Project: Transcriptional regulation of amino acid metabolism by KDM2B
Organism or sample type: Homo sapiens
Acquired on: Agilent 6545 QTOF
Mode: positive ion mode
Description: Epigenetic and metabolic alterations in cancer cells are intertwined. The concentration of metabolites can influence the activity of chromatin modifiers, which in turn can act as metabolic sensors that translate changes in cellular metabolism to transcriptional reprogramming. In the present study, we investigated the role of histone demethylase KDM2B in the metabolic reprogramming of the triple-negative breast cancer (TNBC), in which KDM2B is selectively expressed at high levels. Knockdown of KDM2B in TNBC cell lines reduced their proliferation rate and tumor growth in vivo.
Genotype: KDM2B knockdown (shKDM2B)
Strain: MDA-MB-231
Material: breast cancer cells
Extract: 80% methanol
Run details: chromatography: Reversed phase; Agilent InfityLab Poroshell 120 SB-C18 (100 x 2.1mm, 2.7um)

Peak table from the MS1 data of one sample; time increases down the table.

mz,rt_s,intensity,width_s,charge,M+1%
151.1477,748,2.7e5,5,-,-
215.1636,748,2.5e5,12,-,-
277.2481,750,5.6e5,4,-,-
184.1690,750,1.9e5,5,-,-
324.1908,751,6.2e5,5,1,15
307.1646,751,3.4e5,3,1,23
352.2218,751,2.7e5,4,-,-
167.0223,751,2.7e5,85,-,-
228.1953,752,3.3e5,6,-,-
288.1801,752,2.0e5,7,-,-
183.1374,753,6.5e5,6,1,12
94.0654,753,2.1e5,218,-,-
151.1115,753,2.1e5,29,-,-
195.1009,754,7.2e5,6,1,14
401.8159,754,3.1e5,5,2,58
393.8187,755,3.0e5,6,2,58
163.1325,755,2.0e5,22,-,-
86.0605,755,1.7e5,17,-,-
384.2473,755,1.6e5,3,2,60
332.2236,755,4.5e5,4,2,47
436.2523,755,2.1e5,6,1,19
323.1595,756,5.8e5,5,1,20
340.1862,756,3.3e5,5,-,-
368.2168,756,2.6e5,4,-,-
466.1997,757,2.0e5,5,1,24
253.1061,758,3.5e5,4,-,-
136.0616,758,1.8e5,8,-,-
419.3153,759,9.3e5,44,1,31
153.1271,759,2.6e5,56,1,16
398.8775,759,2.5e5,54,-,-
283.1533,759,2.4e5,5,-,-
265.1027,759,4.8e5,6,1,13
158.0122,760,9.8e5,315,-,-
249.1477,760,2.8e5,6,-,-
399.3792,760,2.1e5,23,-,-
228.2318,760,1.9e5,3,-,-
225.1957,761,5.1e5,4,-,-
270.2531,761,1.9e5,3,-,-
185.1530,762,2.7e5,31,-,-
383.2830,762,1.8e5,6,2,38
443.3883,762,1.5e5,6,3,89
135.0802,763,2.8e5,5,-,-
298.1645,764,5.9e5,5,1,16
326.1958,764,2.1e5,5,-,-
195.1376,764,2.0e5,14,-,-
381.2428,765,1.2e6,4,2,37
441.7979,765,3.8e5,4,2,61
134.9962,765,2.9e5,7,-,-
399.1290,765,2.7e5,53,-,-
793.5057,765,1.9e5,5,1,64
573.3738,765,1.8e5,4,-,-
430.2594,766,4.4e5,5,2,55
201.1959,767,1.6e5,3,-,-
508.1919,768,2.4e5,9,-,-
123.0803,769,2.9e5,36,-,-
217.1429,769,1.6e5,7,-,-
231.1581,769,1.8e5,6,-,-
211.1798,770,1.2e6,8,1,13
479.3580,770,3.1e5,5,1,34
500.1841,770,1.9e5,4,-,-
372.2373,771,1.9e5,6,-,-
355.2103,771,1.5e5,6,-,-
200.1639,771,4.1e5,6,-,-
191.1536,771,2.9e5,87,-,-
420.3183,771,2.8e5,8,-,-
135.0802,771,2.5e5,8,-,-
314.1629,771,2.4e5,5,-,-
414.2119,771,1.9e5,5,-,-
330.1350,772,9.9e5,5,1,15
317.2792,772,9.5e5,5,-,-
163.1475,772,8.1e5,5,1,14
287.2322,772,7.5e5,5,-,-
181.1580,772,7.0e5,5,1,13
275.2322,772,3.8e5,6,-,-
298.1085,772,3.5e5,4,-,-
339.1355,772,3.1e5,5,-,-
328.1421,772,2.5e5,5,-,-
173.1320,772,2.4e5,4,-,-
138.1272,772,2.4e5,5,-,-
121.1010,772,2.2e5,11,-,-
208.1688,772,2.2e5,4,-,-
86.0604,772,2.1e5,3,-,-
343.2945,772,2.1e5,5,-,-
361.1532,772,2.0e5,4,-,-
509.3550,772,1.8e5,3,-,-
541.2911,772,1.8e5,3,-,-
282.1462,772,1.8e5,5,-,-
303.2633,772,1.8e5,5,-,-
107.0856,772,1.7e5,14,-,-
150.0151,772,1.6e5,105,-,-
209.1528,773,3.9e5,5,-,-
124.1118,773,3.0e5,5,-,-
329.1271,773,1.5e5,4,-,-
169.1219,773,3.0e5,7,-,-
419.3148,774,1.0e6,8,-,-
94.0654,774,2.3e5,12,-,-
205.1216,774,1.8e5,6,-,-
349.2111,775,1.2e6,4,1,24
113.0960,775,3.1e5,4,-,-
223.1324,776,3.0e5,4,-,-
163.1326,776,1.9e5,3,-,-
195.1138,777,3.9e5,6,1,11
330.2628,777,2.5e5,15,-,-
225.1843,777,1.8e5,7,-,-
131.0102,777,1.7e5,12,-,-
328.2111,778,1.8e5,5,-,-
260.2215,779,2.7e5,5,-,-
136.0212,779,2.1e5,22,-,-
197.1642,780,1.1e6,6,-,-
232.1899,780,4.3e5,15,-,-
215.1635,780,4.0e5,7,-,-
185.1531,780,2.0e5,15,-,-
127.0724,780,1.8e5,15,-,-
823.5138,781,5.2e5,4,1,48
320.2059,781,2.6e5,6,-,-
303.1794,781,1.5e5,4,-,-
163.1112,782,2.7e5,6,-,-
438.2456,782,1.9e5,5,2,71
461.2446,782,1.6e5,5,2,50
243.1947,782,4.9e5,6,-,-
283.2009,782,3.8e5,4,1,23
366.2364,782,3.4e5,5,2,51
441.2714,782,3.0e5,6,-,-
859.5119,782,2.0e5,4,-,-
177.1381,782,1.8e5,32,-,-
251.7323,782,1.8e5,5,-,-
255.2421,783,2.4e5,8,-,-
679.4362,783,2.4e5,5,-,-
275.1846,783,1.6e5,4,-,-
265.1429,784,6.4e5,5,-,-
305.2788,784,5.1e5,7,1,17
257.2212,784,4.1e5,4,-,-
203.1061,784,3.1e5,8,-,-
242.2105,784,2.2e5,3,-,-
193.1584,784,1.7e5,10,-,-
86.0604,784,1.6e5,3,-,-
318.2263,784,1.6e5,19,-,-
270.2058,784,4.2e5,5,-,-
434.2739,784,3.5e5,5,2,48
247.1322,784,2.2e5,3,-,-
867.5377,784,1.6e5,4,-,-
169.0855,786,2.0e5,12,-,-
227.1827,786,1.7e5,6,-,-
219.1735,787,4.7e5,5,-,-
236.2000,787,2.7e5,4,-,-
853.5264,787,1.9e5,3,-,-
123.0551,788,3.0e5,23,-,-
267.2673,788,1.7e5,28,-,-
475.3636,789,4.4e5,6,1,43
310.1637,789,2.9e5,5,-,-
361.2322,789,2.6e5,5,-,-
338.1958,789,2.4e5,4,-,-
332.3226,789,1.6e5,4,-,-
398.2400,789,1.3e6,5,1,30
407.3006,789,1.1e6,5,-,-
435.3310,789,9.2e5,6,-,-
1143.7909,789,8.9e5,3,1,71
437.3104,789,6.6e5,5,1,25
420.3033,789,5.4e5,4,-,-
291.1915,789,3.9e5,5,-,-
773.4928,789,2.5e5,4,-,-
616.4781,789,1.8e5,5,-,-
826.5762,790,6.4e5,5,1,45
447.3329,790,2.2e5,6,-,-
476.1830,790,2.0e5,4,-,-
169.1217,790,2.0e5,6,-,-
414.2141,790,1.9e5,6,-,-
503.2012,790,1.7e5,8,-,-
453.3335,791,5.6e5,7,1,14
223.6193,791,1.9e5,4,-,-
271.1896,791,5.5e5,5,-,-
257.1740,791,4.3e5,6,-,-
230.2108,791,3.0e5,5,-,-
353.2216,791,2.1e5,7,-,-
177.0066,791,1.9e5,88,-,-
174.9877,791,1.8e5,3,-,-
274.2005,792,2.2e5,6,-,-
302.2316,793,5.3e5,6,1,15
713.4502,793,4.9e5,4,2,82
177.1268,793,3.4e5,4,-,-
475.9687,793,2.8e5,5,3,90
169.0854,793,2.0e5,66,-,-
253.1789,793,1.9e5,5,-,-
332.2033,794,1.6e5,5,-,-
212.1830,795,2.7e5,8,-,-
304.2111,795,2.1e5,9,-,-
239.1635,795,1.6e5,7,-,-
219.1585,795,1.4e6,6,1,12
236.1852,795,9.1e5,5,-,-
264.2164,795,4.2e5,6,-,-
166.9846,795,2.9e5,24,-,-
89.1157,795,2.1e5,17,-,-
173.1530,795,1.9e5,6,-,-
195.1376,796,3.6e5,6,-,-
230.1745,796,2.1e5,18,-,-
227.2109,796,2.0e5,22,-,-
335.0903,797,6.7e5,4,1,22
706.4398,797,5.4e5,4,2,91
213.1479,797,2.5e5,19,-,-
167.1426,797,2.0e5,8,-,-
